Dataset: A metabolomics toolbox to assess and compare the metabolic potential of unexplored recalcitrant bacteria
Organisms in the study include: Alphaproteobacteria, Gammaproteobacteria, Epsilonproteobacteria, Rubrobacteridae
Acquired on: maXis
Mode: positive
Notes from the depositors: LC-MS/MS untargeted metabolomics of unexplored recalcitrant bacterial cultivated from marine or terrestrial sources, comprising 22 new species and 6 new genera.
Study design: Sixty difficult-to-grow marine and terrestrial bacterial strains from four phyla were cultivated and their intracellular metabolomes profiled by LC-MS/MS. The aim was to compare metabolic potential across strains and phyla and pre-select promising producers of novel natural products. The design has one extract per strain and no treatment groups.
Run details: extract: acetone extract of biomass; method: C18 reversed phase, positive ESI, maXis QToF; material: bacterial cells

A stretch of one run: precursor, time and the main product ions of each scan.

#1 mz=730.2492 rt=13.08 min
weak [up to 5%]: 157.0051, 161.9507, 188.0007. medium [5 to 20%]: 186.0038, 320.9680, 322.9655, 323.9594, 355.2641, 356.2672, 373.2742. strong [20 to 50%]: 186.9975, 319.9649. very strong [over 50%]: 185.0003, 321.9624.

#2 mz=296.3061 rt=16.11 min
weak [up to 5%]: 90.9762, 100.0869. very strong [over 50%]: 296.3066.

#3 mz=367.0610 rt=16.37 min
weak [up to 5%]: 189.1102, 250.1067. medium [5 to 20%]: 146.0596, 233.1007, 367.0615. strong [20 to 50%]: 188.1075. very strong [over 50%]: 232.0969.

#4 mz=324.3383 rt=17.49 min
medium [5 to 20%]: 100.0864. very strong [over 50%]: 324.3380.

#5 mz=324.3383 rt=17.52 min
medium [5 to 20%]: 100.0870. very strong [over 50%]: 324.3374.

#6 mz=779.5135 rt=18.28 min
weak [up to 5%]: 184.0736. very strong [over 50%]: 779.5133.

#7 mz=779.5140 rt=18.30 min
weak [up to 5%]: 184.0745. very strong [over 50%]: 779.5147.

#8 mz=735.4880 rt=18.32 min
medium [5 to 20%]: 733.4854. very strong [over 50%]: 735.4882.

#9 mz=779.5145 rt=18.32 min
weak [up to 5%]: 184.0734. very strong [over 50%]: 779.5131.

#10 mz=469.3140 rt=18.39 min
medium [5 to 20%]: 467.2906, 467.7904. very strong [over 50%]: 469.3140.

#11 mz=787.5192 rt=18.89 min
very strong [over 50%]: 787.5193.

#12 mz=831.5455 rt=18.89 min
very strong [over 50%]: 831.5456.

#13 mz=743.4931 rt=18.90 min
medium [5 to 20%]: 195.0033. very strong [over 50%]: 743.4926.

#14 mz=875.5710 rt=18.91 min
weak [up to 5%]: 595.3297. very strong [over 50%]: 875.5707.

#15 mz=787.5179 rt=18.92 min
very strong [over 50%]: 787.5182.

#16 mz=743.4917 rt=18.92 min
weak [up to 5%]: 195.0031. very strong [over 50%]: 743.4922.

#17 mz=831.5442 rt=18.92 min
weak [up to 5%]: 551.3033, 623.3229. very strong [over 50%]: 831.5445.

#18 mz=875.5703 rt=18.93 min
weak [up to 5%]: 595.3309, 667.3506. very strong [over 50%]: 875.5712.

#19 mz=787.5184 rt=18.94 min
very strong [over 50%]: 787.5191.

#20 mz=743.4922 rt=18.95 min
weak [up to 5%]: 195.0035. very strong [over 50%]: 743.4915.

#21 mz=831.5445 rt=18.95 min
weak [up to 5%]: 551.3049. very strong [over 50%]: 831.5439.

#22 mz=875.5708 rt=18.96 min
weak [up to 5%]: 595.3303, 667.3505. very strong [over 50%]: 875.5707.

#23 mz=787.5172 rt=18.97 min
weak [up to 5%]: 507.2775. very strong [over 50%]: 787.5176.

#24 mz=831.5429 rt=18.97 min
weak [up to 5%]: 551.3049, 623.3265. very strong [over 50%]: 831.5453.

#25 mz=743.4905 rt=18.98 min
weak [up to 5%]: 195.0036, 463.2516. very strong [over 50%]: 743.4926.

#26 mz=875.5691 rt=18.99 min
weak [up to 5%]: 595.3316. very strong [over 50%]: 875.5714.

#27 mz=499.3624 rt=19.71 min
medium [5 to 20%]: 90.9772, 158.9657, 226.9518. very strong [over 50%]: 499.3621.

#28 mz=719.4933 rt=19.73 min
weak [up to 5%]: 577.5204. very strong [over 50%]: 719.4921.

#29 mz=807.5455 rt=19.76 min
weak [up to 5%]: 184.0740, 551.3038. very strong [over 50%]: 807.5456.

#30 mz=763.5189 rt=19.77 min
weak [up to 5%]: 507.2802. very strong [over 50%]: 763.5194.
